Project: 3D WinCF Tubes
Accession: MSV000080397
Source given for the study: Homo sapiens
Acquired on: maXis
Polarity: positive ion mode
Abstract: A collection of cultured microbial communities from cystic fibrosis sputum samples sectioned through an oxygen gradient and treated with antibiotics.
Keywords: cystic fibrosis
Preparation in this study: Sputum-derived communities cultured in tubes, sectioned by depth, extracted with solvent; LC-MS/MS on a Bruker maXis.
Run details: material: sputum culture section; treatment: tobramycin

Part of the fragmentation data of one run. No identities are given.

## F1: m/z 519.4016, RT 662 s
83.0809 15
86.0921 11
143.0867 12
164.0839 9
195.9907 8
197.0608 9
231.2045 11
237.1449 28
241.1170 7
251.1681 14
285.1251 7
298.3387 8
298.3627 7
307.1897 10
311.1604 7
325.3087 13
362.3845 7
370.9221 10
371.7456 10
387.2384 10
418.0665 9
459.4008 8
477.3750 9
478.3737 11
479.6616 7
480.2712 10
491.7175 7
513.0583 7
515.3482 10
516.4092 8
516.4951 13
516.5402 11
517.0463 9
517.3356 10
517.4803 11
519.4012 100

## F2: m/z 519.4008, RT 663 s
124.0817 8
135.0445 9
164.9101 7
236.8915 5
237.1454 20
244.1299 6
272.0142 7
272.9297 10
296.9328 7
299.2701 4
309.2734 8
318.0891 4
319.2175 4
324.2964 7
337.3284 5
363.3466 6
369.1213 5
376.3092 5
384.3260 7
399.3607 7
401.0906 5
408.2525 5
477.3534 5
481.3744 4
500.4843 5
516.3282 6
516.3627 8
517.1655 4
517.3275 4
517.5395 5
519.4031 100

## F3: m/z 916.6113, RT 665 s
112.9462 9
184.0696 6
226.9523 7
295.1942 7
314.1770 7
317.2004 7
321.1345 11
325.2019 8
332.1827 8
333.2051 7
335.7609 7
378.1961 21
379.1854 10
381.1591 20
418.1841 9
441.1704 8
443.2745 10
443.3499 7
474.2492 9
631.4866 8
666.4481 6
689.6313 7
702.5118 8
759.5527 8
789.5139 7
803.5111 7
854.5945 7
855.5961 13
856.5878 7
859.5582 9
891.9585 6
912.6336 6
913.5912 9
914.5952 30
914.6949 7
916.6129 100

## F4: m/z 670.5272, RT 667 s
121.0692 17
129.0536 21
145.1014 16
163.0952 16
181.0450 37
191.0637 16
194.1232 20
209.0730 17
209.0927 21
213.0797 16
226.9573 18
233.0227 20
233.1593 17
241.9336 18
253.0703 100
254.0800 28
254.2788 18
259.2127 17
264.2693 24
265.2696 31
266.2832 17
303.0625 17
309.1309 58
313.2200 20
336.2297 18
337.2749 18
339.2839 39
340.2915 28
341.3047 18
383.2215 18
384.2067 19
409.2387 17
485.3007 21
507.4120 17
649.6932 17
656.4902 22

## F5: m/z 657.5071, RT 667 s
87.8742 10
89.0578 9
164.0949 9
183.0653 9
192.1837 10
193.1274 10
244.2271 10
249.1068 10
249.1947 10
253.0643 9
265.1609 9
285.1364 12
286.2116 9
289.1795 11
289.2328 9
295.1877 12
299.3125 10
300.2487 10
301.2208 10
319.2226 22
320.2531 10
335.1900 10
337.2786 10
354.2585 9
358.2995 9
367.2308 13
387.2050 9
478.3197 12
539.3143 9
601.5135 11
608.5790 9
613.5863 9
618.5301 10
654.9937 14
655.4957 51
657.5067 100

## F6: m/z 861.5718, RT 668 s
124.0844 13
143.0921 10
153.1382 10
181.0429 13
195.1215 10
235.0997 9
245.0759 11
250.1473 9
259.1050 12
278.1449 9
283.0156 14
319.1867 10
327.2347 10
352.1125 12
430.1529 11
449.2047 11
469.2762 9
478.3237 9
562.2472 10
647.5365 11
649.4855 12
657.4991 10
666.5366 10
667.5275 9
675.6100 9
677.4352 9
700.1021 13
721.4789 10
800.5771 10
801.5577 17
803.2986 11
857.0034 9
858.6072 17
858.6722 12
859.6086 26
861.5702 100

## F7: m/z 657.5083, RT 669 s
111.0384 6
126.0877 5
175.1513 7
177.0876 5
181.0485 5
183.0601 5
193.0861 6
195.0801 6
197.0855 7
200.1182 7
210.0816 7
211.1028 5
254.0636 6
259.1746 5
265.2551 7
277.1872 6
284.2781 7
288.2231 11
317.2368 6
319.2297 6
323.2414 6
329.2158 7
339.2956 7
355.2248 8
375.2668 8
450.1578 5
472.8534 6
477.3131 8
478.3232 14
479.3291 8
602.4722 6
614.5081 7
637.5001 6
654.4583 6
655.4944 41
657.5057 100

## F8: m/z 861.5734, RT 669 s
98.9123 11
121.0715 11
124.0889 14
138.1071 13
158.9639 14
206.8984 14
207.0214 14
221.1199 13
226.0301 13
279.0869 13
279.1533 13
295.1386 11
305.1064 23
334.0958 15
351.1070 25
356.1604 13
382.1564 11
397.4383 17
450.1916 16
476.2831 12
523.3694 12
591.5419 13
603.5356 11
623.5142 14
633.3611 11
647.4498 12
657.4896 12
659.5148 14
660.5822 14
749.4419 24
797.5211 16
800.5580 14
801.5607 18
858.5297 14
858.5989 16
861.5663 100

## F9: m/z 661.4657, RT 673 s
93.0659 7
97.0937 6
123.1162 6
190.1304 8
219.1963 6
221.1400 5
223.1132 6
225.0973 6
237.1462 6
258.2659 8
269.1014 7
273.1965 6
287.1503 8
290.1832 6
306.1395 5
319.2328 6
321.9518 5
336.2604 6
339.2744 6
340.2198 6
378.3297 6
420.3064 6
421.3136 7
437.2146 6
477.3130 16
478.3170 6
489.3350 7
491.3330 6
549.3480 12
574.5780 6
657.4969 9
657.5595 6
658.5118 12
659.4486 6
659.5190 7
661.4658 100

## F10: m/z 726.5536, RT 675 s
101.0678 11
207.1332 15
208.1358 22
223.1028 12
225.0860 11
228.0838 10
233.0856 13
250.1436 100
251.0917 22
252.0950 10
267.1595 12
269.1050 36
270.1044 29
279.0826 10
293.1741 18
293.2018 10
294.1345 48
295.1333 20
297.0958 15
312.1433 12
320.1457 10
349.2322 11
381.2310 11
382.2210 30
383.2207 12
424.2598 14
452.3412 14
554.4078 12
558.3782 10
587.5388 10
655.5101 17
657.5027 25
658.5148 18
659.5153 13
666.5309 17
667.5292 11

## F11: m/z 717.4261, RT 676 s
85.0623 13
97.1014 17
128.1514 14
148.0879 14
151.1069 23
152.1112 14
184.0700 33
193.1669 28
194.1611 13
199.8026 13
226.9536 17
231.0780 15
288.1208 13
363.1651 15
364.1833 18
417.0395 14
441.2185 18
443.2323 13
497.2789 100
498.2791 57
498.3880 14
499.2856 18
576.5026 16
577.5198 26
645.5546 19
646.5486 15
647.4494 17
648.4466 13
649.4687 17
650.4769 15
655.5057 13
656.4782 16
657.5035 23
657.5788 14
715.5223 39
717.4297 48

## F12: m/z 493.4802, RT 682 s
162.0842 10
163.0245 7
165.0999 9
185.1903 9
196.1173 6
209.1535 9
223.1759 9
265.3173 11
269.1850 23
270.1868 11
270.1995 11
285.8548 10
287.2144 7
315.1639 10
318.8486 7
319.0936 7
330.8625 6
336.8817 8
355.8719 7
359.9488 9
361.8674 10
365.2411 6
381.3340 93
381.3922 6
381.8971 7
382.3320 36
382.4178 9
383.3383 7
408.8768 6
423.3703 6
439.3654 10
444.5185 6
467.0453 11
490.5074 8
491.5426 10
493.4792 100

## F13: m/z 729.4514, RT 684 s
87.0409 5
109.0630 6
133.0605 7
135.1161 6
171.1145 8
183.0861 6
184.0692 10
207.0652 5
221.1423 6
225.0773 19
225.1104 7
250.1490 6
251.0879 6
270.0898 7
327.2262 6
339.2881 8
340.2123 14
353.2550 6
408.9113 7
445.3603 6
452.3394 10
471.3694 6
484.3723 5
512.3621 11
550.3410 6
601.4484 7
658.5053 14
658.6125 10
659.4938 6
659.6160 9
661.4631 100
662.4661 52
662.6010 5
663.4649 10
726.5085 6
727.5096 9

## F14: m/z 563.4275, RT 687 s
141.0609 13
147.0806 10
169.0483 11
170.0500 11
184.9900 13
185.8806 9
227.0163 10
278.2028 10
281.2960 11
282.2770 11
282.3079 14
309.3229 11
310.3064 9
311.3203 16
315.1955 10
320.2909 9
328.3383 10
335.3378 9
339.1660 17
352.2886 9
439.3483 9
449.2809 19
450.2820 9
451.3050 32
452.2981 15
464.4509 10
515.3394 11
519.2502 10
545.4740 9
560.3423 10
560.3893 14
560.5222 27
561.3251 17
561.4089 9
561.5116 15
563.4261 100

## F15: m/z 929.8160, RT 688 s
101.0881 14
123.1197 11
136.8695 17
159.0012 15
184.1073 17
197.1631 15
286.9926 15
330.2342 15
333.2105 13
335.1767 11
344.2491 13
349.2393 11
363.2801 16
390.2624 13
391.2564 19
393.2909 13
461.3964 14
576.5471 13
589.5704 12
661.5886 19
662.5964 16
662.6339 20
674.7455 14
694.5850 17
740.6725 12
746.7338 14
758.6292 11
759.7147 23
790.6869 13
847.8776 11
869.7870 19
871.7941 12
927.7748 18
927.8876 13
928.3116 16
929.8187 100

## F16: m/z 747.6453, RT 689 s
101.0762 4
184.1056 9
205.1242 5
233.1263 6
247.1717 4
251.1379 24
256.1826 11
269.1521 10
274.1965 5
292.2083 8
302.1966 28
309.2110 4
320.2119 100
321.2146 5
338.2234 16
359.2608 5
381.3001 5
450.3715 13
554.5121 7
603.6460 9
604.6526 5
605.6717 5
620.4714 5
666.6564 12
684.6454 4
685.4265 4
687.6113 10
688.6430 23
689.6472 8
690.6555 5
709.5135 10
710.5209 6
743.6750 4
744.6781 14
745.6857 9
747.6482 64

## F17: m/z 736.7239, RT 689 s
73.0298 13
82.0762 13
83.9328 11
97.0946 14
101.0873 100
150.0608 11
164.0445 13
182.1973 12
184.1064 91
210.1271 12
225.1287 13
231.0409 13
273.2504 13
274.1999 12
274.2349 11
278.1971 12
288.1771 23
292.2115 14
294.1842 17
306.1879 34
307.2021 17
308.2090 28
309.2058 19
317.2419 23
320.2105 41
321.2137 17
335.2667 13
345.2485 42
346.2515 20
363.2581 16
391.3481 13
437.3689 26
465.1137 13
575.5394 32
597.6116 14
668.7199 25

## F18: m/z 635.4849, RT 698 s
129.0624 8
135.0033 8
149.1326 8
151.0761 8
161.0682 9
162.9964 7
177.1110 7
179.0795 7
181.1176 7
207.0613 7
225.0758 9
250.2595 8
264.1193 8
264.2697 40
265.2701 25
276.3135 7
277.2163 7
282.2821 15
283.2762 7
315.0799 7
321.2459 7
339.2964 7
346.2262 10
347.3330 8
353.2747 7
354.3644 7
466.5280 9
482.5330 17
483.5372 7
521.3328 7
619.6026 7
627.7789 9
632.5022 16
633.5159 22
633.6105 20
635.4866 100

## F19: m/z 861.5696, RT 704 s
125.0890 10
183.0753 10
205.1483 9
213.1109 9
217.1051 8
272.1026 8
297.3336 9
309.1078 10
311.1150 21
311.1570 9
334.0904 10
335.2213 11
352.1125 18
367.1988 8
369.1250 12
385.1837 11
458.2428 9
498.3074 9
539.3028 9
545.6179 8
547.4581 11
581.3192 8
607.4246 10
634.4938 8
671.4904 10
692.7445 8
708.5082 9
751.4645 10
799.6317 10
801.5522 9
802.5499 15
803.5411 8
814.4836 8
817.1920 8
834.5524 14
861.5664 100

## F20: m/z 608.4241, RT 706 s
87.0397 11
123.0682 10
156.1396 11
162.9971 11
170.9285 7
177.1303 8
203.1445 10
245.1513 7
250.2509 13
251.2361 10
281.2601 8
283.2706 13
311.8679 9
314.2811 10
322.1814 6
369.3567 13
430.2984 12
445.3759 8
476.3229 10
495.2980 9
515.3203 11
531.3818 7
533.2255 7
542.5753 8
557.5451 11
582.0615 8
583.0451 5
593.7690 7
596.1254 6
596.6011 5
605.4560 7
605.5740 8
606.5406 13
606.5845 10
608.4236 100

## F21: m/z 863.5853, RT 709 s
133.0817 10
207.1042 10
226.9573 9
278.1409 9
279.1796 13
283.1661 9
294.1800 10
311.1129 9
313.1356 9
317.0948 12
329.2876 11
333.0970 9
351.1061 13
351.1524 9
362.1667 12
369.1266 9
392.2949 10
410.9576 9
483.1792 10
582.4773 12
626.1570 10
633.3404 9
635.5435 11
749.4611 10
778.4561 9
796.1986 9
801.5563 11
802.5720 17
803.5513 10
812.3781 9
858.5986 9
859.6373 9
860.5903 10
860.6410 17
861.5760 89
863.5824 100

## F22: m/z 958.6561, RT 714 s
172.8192 15
234.0240 13
266.7513 13
269.1234 11
287.1257 11
312.8949 11
314.1162 12
321.0880 11
322.1290 12
331.1164 20
350.1122 16
350.1791 14
351.1362 11
367.1403 33
368.3193 14
369.1476 12
384.9377 11
388.1816 11
407.1908 21
423.2002 24
424.1997 16
425.1755 12
466.2173 13
563.3574 11
592.9171 11
689.4571 13
746.5079 11
788.5200 11
790.5140 15
791.4733 11
813.5076 11
850.4940 14
954.6583 11
955.7562 11
956.6287 14
958.6516 100

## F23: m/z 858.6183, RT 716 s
146.9799 50
175.1273 42
253.1325 43
273.0685 49
279.2059 47
292.0930 56
305.1023 48
309.1101 65
311.1146 100
312.1161 45
319.0835 42
327.1158 42
333.1102 90
334.1242 42
348.1488 81
351.1122 57
351.1596 43
361.1563 51
385.1838 86
386.1899 46
407.1685 75
425.1777 61
425.1935 50
439.2372 42
461.1639 49
481.2356 46
497.3158 52
498.3047 45
539.3323 55
553.2052 42
553.3812 50
581.4362 45
855.5947 46
855.6685 67
856.6037 51
858.6109 90

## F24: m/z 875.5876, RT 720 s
86.0944 6
90.9723 6
118.0826 6
134.1044 6
169.9317 6
177.1168 6
233.1839 6
241.0937 7
252.8896 8
259.1555 7
267.0908 7
323.1160 19
323.3166 6
324.1131 9
341.1461 7
374.1814 6
379.1812 6
403.2095 6
421.2086 6
469.4019 8
552.3652 6
570.3751 6
592.3574 7
644.5413 7
759.6101 6
808.5783 12
810.5879 7
812.5874 6
812.7362 6
815.5645 11
817.5660 7
871.4739 6
871.6211 7
872.6250 58
873.6254 50
875.5887 100

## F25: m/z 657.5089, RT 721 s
94.0740 11
95.0832 12
102.0752 10
134.9994 10
150.1376 9
176.0632 11
206.0107 10
225.0791 9
247.2383 9
275.0937 12
283.2743 9
284.1180 10
297.1749 9
319.2297 10
319.2590 8
320.2313 9
323.1530 9
335.2560 11
337.2762 9
370.2593 11
375.2533 21
377.2628 11
382.2896 10
399.3201 10
418.2668 10
455.0139 12
555.1545 10
571.0223 10
594.4819 11
596.4951 13
598.0983 9
599.4456 10
617.0058 10
617.5540 9
655.5764 10
657.5103 100

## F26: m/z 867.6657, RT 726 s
101.0685 6
133.0834 7
173.1225 7
207.9938 10
243.1367 7
244.1638 7
259.0963 8
277.1135 7
305.1000 22
316.1512 8
323.1118 100
323.1752 7
324.1138 15
335.1447 8
337.2441 8
344.1516 7
360.1436 26
362.1587 20
363.1661 19
379.1722 20
380.1717 21
381.1770 9
396.9131 7
397.1845 20
420.1663 7
436.2331 15
437.2366 14
495.2722 7
509.3016 13
509.3807 7
548.3611 7
565.3644 9
678.4796 7
681.4321 7
810.5872 8
812.6136 8

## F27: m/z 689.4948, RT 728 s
70.9697 9
101.0647 9
134.0117 9
150.0635 9
157.1189 11
162.0508 8
168.9941 9
184.0693 8
190.0204 7
225.0589 8
239.0597 10
239.8903 8
240.0571 15
241.0648 9
264.2674 8
296.1251 10
348.8938 8
368.2016 9
412.2952 9
465.2489 10
467.4463 7
481.2874 7
519.3593 10
566.6280 8
574.1671 7
576.4409 8
577.3751 12
578.3760 14
579.3790 13
580.3903 7
619.5272 12
678.2662 7
685.5238 8
685.9863 8
687.4240 9
689.4968 100

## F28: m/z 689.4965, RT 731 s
80.9406 3
86.1015 3
98.9812 3
149.0558 2
171.0472 2
195.0694 5
223.0566 3
239.0541 4
240.0538 4
241.0665 3
291.2268 3
296.3205 2
297.1286 4
299.2981 3
323.9699 3
333.1688 2
344.3310 3
373.2082 3
393.3421 2
417.2509 3
465.2487 9
466.2646 3
504.2991 2
540.3847 3
577.3693 32
577.4573 3
578.3763 7
579.3851 6
619.5309 2
628.1271 2
632.4089 2
633.5042 2
673.7344 3
680.1994 3
687.5719 3
689.4964 100

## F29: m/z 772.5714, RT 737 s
92.0560 10
101.0680 13
108.8578 11
117.0863 9
149.0912 11
175.0350 9
184.0705 29
197.0865 11
207.1394 9
230.7580 10
231.1870 10
239.0939 9
247.0587 11
252.1432 11
265.2964 12
267.0869 13
278.1361 10
280.1597 10
322.2117 10
323.1300 20
335.2175 15
341.3068 10
368.2115 9
391.2785 39
392.2852 20
393.2895 11
418.2912 9
433.6595 11
480.3266 10
519.3711 17
555.4122 13
600.4988 9
604.4119 11
628.5300 15
769.5541 11
772.5718 100

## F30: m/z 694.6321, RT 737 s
134.9781 6
162.0966 8
219.1167 5
236.0972 4
237.1307 5
279.1757 5
279.9901 5
282.2231 5
285.2433 6
350.2323 6
358.9727 4
375.9592 5
392.1249 6
409.5034 5
446.2217 5
467.2545 8
479.1319 6
510.5952 6
545.2664 5
552.2139 5
563.5040 4
578.3730 8
579.3803 15
579.4625 5
580.3891 9
615.2950 5
631.0052 4
653.8433 4
679.4896 5
690.4896 11
690.6679 5
691.5121 100
692.5126 52
692.5956 6
692.6505 5
692.7462 5

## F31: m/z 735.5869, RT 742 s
139.0757 21
162.9989 24
184.0719 100
223.2052 15
279.1412 28
300.9479 21
309.3162 18
318.1962 15
349.7267 17
363.2603 15
381.2778 15
391.2601 63
391.3225 29
392.2638 46
405.3227 16
409.2759 24
410.2713 34
416.2855 17
489.5131 16
495.4287 17
521.3958 46
522.3546 24
522.3920 30
539.4054 16
579.4723 18
591.5260 17
604.0750 16
605.5563 16
651.0915 15
651.5329 23
669.5877 18
690.4672 15
691.5594 18
702.5386 19
733.6265 16
735.5875 60

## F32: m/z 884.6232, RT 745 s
87.0543 6
118.0849 6
122.0950 7
164.9312 5
233.0955 5
257.1621 6
280.0837 5
282.1234 5
301.1104 5
305.9924 6
312.1655 6
325.1022 7
326.1245 6
328.1552 5
331.1805 6
338.1736 7
339.0991 6
353.1542 9
364.1681 5
374.1627 12
376.1741 8
380.1418 7
394.1773 8
398.2190 6
409.2226 5
448.2384 5
449.2300 6
450.2409 14
580.3683 5
597.4301 5
689.6379 5
712.4852 7
812.5155 5
824.6022 7
881.6990 9
884.6279 100

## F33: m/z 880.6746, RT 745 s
82.9382 12
101.0690 18
111.0844 17
116.0649 15
131.0849 13
190.0183 12
190.9017 13
216.9229 15
262.7581 12
302.1668 14
302.1945 13
305.1034 13
312.1620 12
323.1119 24
323.1660 19
324.1173 24
374.1581 100
375.1603 23
376.1610 22
392.1725 88
448.2341 47
449.2534 21
466.2354 17
504.2905 20
578.3729 14
594.4700 14
703.4935 12
742.5737 13
812.5168 17
817.5913 16
824.5845 21
876.5876 46
876.7271 14
877.5905 48
878.5851 18
878.6208 14

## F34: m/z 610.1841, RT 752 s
133.0883 16
147.0640 26
167.0573 12
221.0887 25
239.0930 33
241.0895 16
265.2930 12
267.0000 15
269.9759 15
281.0495 41
282.0447 12
283.8014 12
285.0096 53
287.0085 28
299.0619 42
300.0655 17
301.0598 18
331.2666 16
344.9753 12
355.0696 100
355.2339 14
355.9771 16
356.0742 65
357.0688 16
358.0685 22
359.0269 13
373.0921 17
375.0783 13
383.1895 13
399.7428 13
400.9907 15
402.9856 16
416.0294 12
419.0002 31
576.5565 16
610.1823 15

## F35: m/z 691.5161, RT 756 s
162.0444 6
210.8984 7
234.1720 6
241.0778 7
242.0737 7
255.2317 6
300.1120 6
317.8788 8
323.2959 6
328.8345 8
333.1744 9
336.1746 7
352.9030 8
360.2262 6
385.9596 6
406.0174 7
406.2818 6
408.3279 6
427.1460 6
447.2452 9
465.2437 7
465.2722 11
483.4257 7
563.5038 7
568.9861 6
575.5217 7
577.3800 20
578.3771 12
579.0399 9
581.3861 10
605.5202 7
633.4378 6
687.8406 8
689.5012 84
689.6641 7
691.5148 100

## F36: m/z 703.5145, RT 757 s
90.9858 10
107.0861 8
109.1012 10
117.0848 9
167.0601 9
181.0864 8
201.1183 10
233.7585 8
237.1412 9
244.0168 9
255.0761 8
276.2191 10
299.0145 9
300.2911 8
307.1875 10
325.2109 8
326.2047 8
383.3708 9
479.2651 10
519.3766 10
520.3835 8
525.3874 8
591.3934 10
632.9026 9
633.5115 12
637.5469 8
639.4992 23
645.3707 9
645.5358 8
646.3558 13
649.9591 9
663.5249 10
699.6420 8
700.5617 15
700.6532 8
703.5151 100

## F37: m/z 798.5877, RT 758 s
124.0730 12
146.9772 11
155.9178 14
167.0282 10
181.0023 14
184.0721 21
209.1167 10
215.9997 18
238.1356 12
238.1817 11
246.1283 10
253.0635 12
271.1235 12
274.8974 9
277.2061 10
279.2652 9
289.1543 9
305.1590 9
311.0067 9
358.0503 12
380.2842 14
405.2061 12
452.9483 9
477.3057 11
478.2703 12
560.4965 13
614.5403 10
654.5546 11
655.5737 14
686.7784 10
687.4681 13
696.0405 11
735.4387 9
755.4980 9
795.5950 15
798.5833 100

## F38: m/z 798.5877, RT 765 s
80.9479 3
118.0842 3
124.0822 3
169.1058 2
176.0704 3
181.0520 3
182.0581 3
183.0573 2
184.0684 3
194.9938 3
195.2076 2
207.0612 2
253.0716 5
258.1497 4
259.1494 3
309.1338 4
313.0899 3
327.1489 5
332.1616 3
345.2029 2
345.3728 3
348.1432 7
349.1480 5
368.1914 2
373.8083 3
381.2240 4
422.4124 2
613.4977 3
686.4605 5
687.4600 4
722.8054 3
743.5491 3
756.5057 3
794.1750 3
796.6081 3
798.5840 100

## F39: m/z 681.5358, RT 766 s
107.0862 12
151.0722 11
163.0729 11
181.0490 63
181.0812 13
184.8889 12
189.0613 17
191.0691 13
191.9174 15
193.0537 16
204.1832 12
207.0676 22
209.0807 42
210.0840 12
218.9210 14
225.0784 15
226.9524 11
233.1756 11
235.0591 24
241.0729 14
253.0717 100
254.0733 13
264.2659 15
271.0794 14
282.2784 12
317.2175 12
323.3070 14
337.2000 11
341.9253 11
377.0185 11
423.2524 13
496.2671 13
548.3984 11
607.3909 11
679.4112 11
679.4572 11

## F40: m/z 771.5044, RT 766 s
94.0606 9
105.0674 10
120.9604 8
120.9889 9
123.1037 8
138.1544 8
141.1661 8
180.1127 9
184.0719 12
199.0967 8
217.0456 9
226.9494 12
253.0706 21
284.1451 8
297.1067 8
340.2952 8
341.3125 19
342.3076 12
351.2025 8
396.2756 8
424.2698 20
425.2736 8
480.3354 8
554.4057 13
556.4177 8
614.8358 8
627.5304 14
629.5361 9
660.4570 9
700.6168 8
703.5175 100
704.5187 37
704.6309 8
705.5312 17
707.5272 8
709.5131 8
